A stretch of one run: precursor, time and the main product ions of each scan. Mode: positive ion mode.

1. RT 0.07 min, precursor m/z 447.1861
**strong, above 20% of base peak** 111.046,155.070,169.052,173.081,215.095,217.111,447.186
**weak, below 20%** 83.050,99.045,103.040,125.025,125.061,129.056,156.075,231.090,275.116,403.163,416.455

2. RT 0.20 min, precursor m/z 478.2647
**strong, above 20% of base peak** 155.070,433.206,434.209,478.266
**weak, below 20%** 111.045,129.152,156.075,173.081,180.056,217.111,252.236,389.186,439.791,468.028

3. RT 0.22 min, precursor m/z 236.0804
**strong, above 20% of base peak** 155.070,169.933,183.912,201.923,203.938,213.923,236.081
**weak, below 20%** 87.045,90.978,111.046,159.069,163.030,173.083,177.057,185.931,193.097,213.894,214.089,214.927,219.933,231.933

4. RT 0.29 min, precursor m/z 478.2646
**strong, above 20% of base peak** 112.896,122.925,136.048,214.963,359.005
**weak, below 20%** 114.894,135.979,169.988,172.955,185.962,191.044,201.934,207.014,229.008,241.008,298.990,313.038,331.043,342.059,373.055,377.023,419.032

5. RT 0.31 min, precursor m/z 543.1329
**strong, above 20% of base peak** 543.132
**weak, below 20%** 96.923,112.896,114.893,116.892,140.912,164.931,185.962,196.880,201.934,201.967,207.014,212.855,222.992,239.923,255.896,365.106

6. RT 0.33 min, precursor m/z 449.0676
**strong, above 20% of base peak** 112.896,114.893,155.070,162.977,283.019,365.105,381.079,433.207
**weak, below 20%** 96.922,106.951,120.966,134.982,173.081,185.960,196.878,201.934,204.988,217.111,222.999,284.022,329.014,382.082

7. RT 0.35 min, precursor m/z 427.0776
**strong, above 20% of base peak** 112.896,201.007,219.018,243.017,261.028,279.039,297.049,307.033,321.049
**weak, below 20%** 98.977,114.893,116.986,143.002,158.996,161.012,170.996,177.007,189.007,280.042,322.053,367.055,427.083

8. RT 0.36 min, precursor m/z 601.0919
**strong, above 20% of base peak** 96.922,98.919,112.896,527.158
**weak, below 20%** 114.893,185.960,201.934,223.946,224.908,259.892,347.094,365.106,392.919,445.056,528.162,543.132,544.135

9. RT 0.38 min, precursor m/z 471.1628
**strong, above 20% of base peak** 351.060,365.105,471.163
**weak, below 20%** 112.897,114.894,129.052,130.088,143.003,177.010,201.007,207.020,219.018,243.018,261.028,279.038,297.050,321.055,346.039,352.063,364.055,366.110,369.077

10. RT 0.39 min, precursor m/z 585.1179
**strong, above 20% of base peak** 527.158,528.162
**weak, below 20%** 85.030,112.896,114.895,145.052,185.960,207.975,243.923,340.973,347.094,359.006,365.105,527.081,529.175

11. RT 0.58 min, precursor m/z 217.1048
**strong, above 20% of base peak** 217.105
**weak, below 20%** 83.050,85.029,89.060,101.060,111.044,114.092,129.055,155.070,156.074,172.953,173.081,174.084,199.097,200.043

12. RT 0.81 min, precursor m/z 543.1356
**strong, above 20% of base peak** 186.970,198.972,277.004,336.149,423.068,543.134
**weak, below 20%** 136.063,216.981,231.088,233.985,261.008,271.959,275.996,285.007,286.126,295.156,306.799,337.025,340.093,455.986

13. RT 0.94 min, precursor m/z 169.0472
**strong, above 20% of base peak** 89.071,116.968,126.092,141.043,169.049
**weak, below 20%** 83.050,85.029,97.066,100.992,109.065,111.046,124.088,125.061,126.030,127.097,128.972,130.984,142.982,145.000,146.984,147.945,152.011

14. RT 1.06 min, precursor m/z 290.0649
**strong, above 20% of base peak** 114.092,158.118,290.064
**weak, below 20%** 80.051,97.029,115.096,136.063,140.069,149.072,159.029,159.123,216.837,259.117,268.893,274.160

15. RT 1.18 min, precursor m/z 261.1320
**strong, above 20% of base peak** 111.044,114.092,155.070,158.118,173.081,261.132
**weak, below 20%** 83.050,84.961,86.098,98.986,100.077,115.096,127.077,129.056,149.023,156.997,174.000,175.005,217.029,217.109,218.998,235.042

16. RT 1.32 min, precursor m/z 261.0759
**strong, above 20% of base peak** 114.092,155.070,173.081,217.029,261.075
**weak, below 20%** 83.050,98.985,111.044,127.077,129.056,149.025,156.076,156.997,158.118,163.057,174.000,175.005,189.036,207.047,218.995,233.063,235.043

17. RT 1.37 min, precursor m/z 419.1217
**strong, above 20% of base peak** 203.026,247.049,419.121
**weak, below 20%** 140.070,159.034,185.015,221.034,229.039,248.056,265.059

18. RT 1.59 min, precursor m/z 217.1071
**strong, above 20% of base peak** 111.044,129.055,155.070,173.081,194.944,217.107
**weak, below 20%** 83.050,83.086,85.066,86.097,89.060,101.060,112.048,127.076,135.092,156.074,162.149,170.118,172.953,174.084,198.112,199.097

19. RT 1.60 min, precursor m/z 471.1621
**strong, above 20% of base peak** 471.163
**weak, below 20%** 86.098,122.946,201.065,214.100,293.815,319.966

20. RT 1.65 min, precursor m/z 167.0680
**strong, above 20% of base peak** 84.960,116.966,126.091,139.982
**weak, below 20%** 102.971,109.066,115.971,120.981,123.093,124.077,127.075,127.096,144.961,149.025,149.071,150.057,150.076,167.070

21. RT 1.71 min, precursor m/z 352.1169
**strong, above 20% of base peak** 352.117
**weak, below 20%** 136.830,146.028,155.072,170.811,188.139,203.213,229.099

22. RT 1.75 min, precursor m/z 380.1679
**strong, above 20% of base peak** 91.924,214.061,266.869

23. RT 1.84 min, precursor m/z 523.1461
**strong, above 20% of base peak** 179.000,289.036
**weak, below 20%** 116.963,134.974,160.989,180.002,271.026,272.029,288.029,290.039,291.037,306.039,307.045

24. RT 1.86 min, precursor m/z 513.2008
**strong, above 20% of base peak** 257.050,279.081
**weak, below 20%** 151.034,173.019,173.081,187.008,213.024,253.055,257.098,258.052,259.048,259.075,280.085,297.045,385.097,386.099

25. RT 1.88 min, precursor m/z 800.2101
**strong, above 20% of base peak** 279.081,289.036,438.055,566.104,567.109
**weak, below 20%** 151.034,173.021,179.000,235.058,257.050,271.027,280.085,288.035,290.043,311.018,328.985,350.009,390.005,439.062,478.061,565.121,568.112

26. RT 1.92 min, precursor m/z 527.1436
**strong, above 20% of base peak** 293.032,294.035,295.056
**weak, below 20%** 162.972,162.992,164.988,180.981,181.003,182.999,185.013,257.103,275.027,290.043,291.040,292.041,292.987,311.043,312.051,313.057

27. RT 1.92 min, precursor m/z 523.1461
**strong, above 20% of base peak** 179.000,289.036
**weak, below 20%** 116.963,160.989,271.026,272.029,288.029,290.039,291.038,306.039,307.045

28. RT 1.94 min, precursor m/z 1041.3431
**strong, above 20% of base peak** 279.082,295.051,313.057,335.039,423.092,445.076,463.085,467.059,551.139,573.120,574.122,701.167,702.171
**weak, below 20%** 314.064,336.046,446.085,464.099,468.066,485.076,529.168,552.154,807.237

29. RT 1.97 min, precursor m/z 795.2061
**strong, above 20% of base peak** 273.064,432.039,433.046,561.094,562.098
**weak, below 20%** 136.063,163.030,291.080,323.016,345.000,363.009,434.048,450.057,455.030,456.037,560.089,561.015,563.104,645.750

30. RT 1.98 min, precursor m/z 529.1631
**strong, above 20% of base peak** 295.054,297.036,313.057,529.157
**weak, below 20%** 184.995,185.012,186.997,225.008,257.104,279.024,294.039,296.059,297.066,314.067,423.102

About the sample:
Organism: Homo sapiens
Instrument: Q Exactive
Preparation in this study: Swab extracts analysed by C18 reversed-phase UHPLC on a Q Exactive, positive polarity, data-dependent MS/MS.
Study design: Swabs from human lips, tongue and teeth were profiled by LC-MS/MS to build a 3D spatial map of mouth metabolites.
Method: C18 RP-UHPLC, Q Exactive, positive mode
Material: mouth swab
Project: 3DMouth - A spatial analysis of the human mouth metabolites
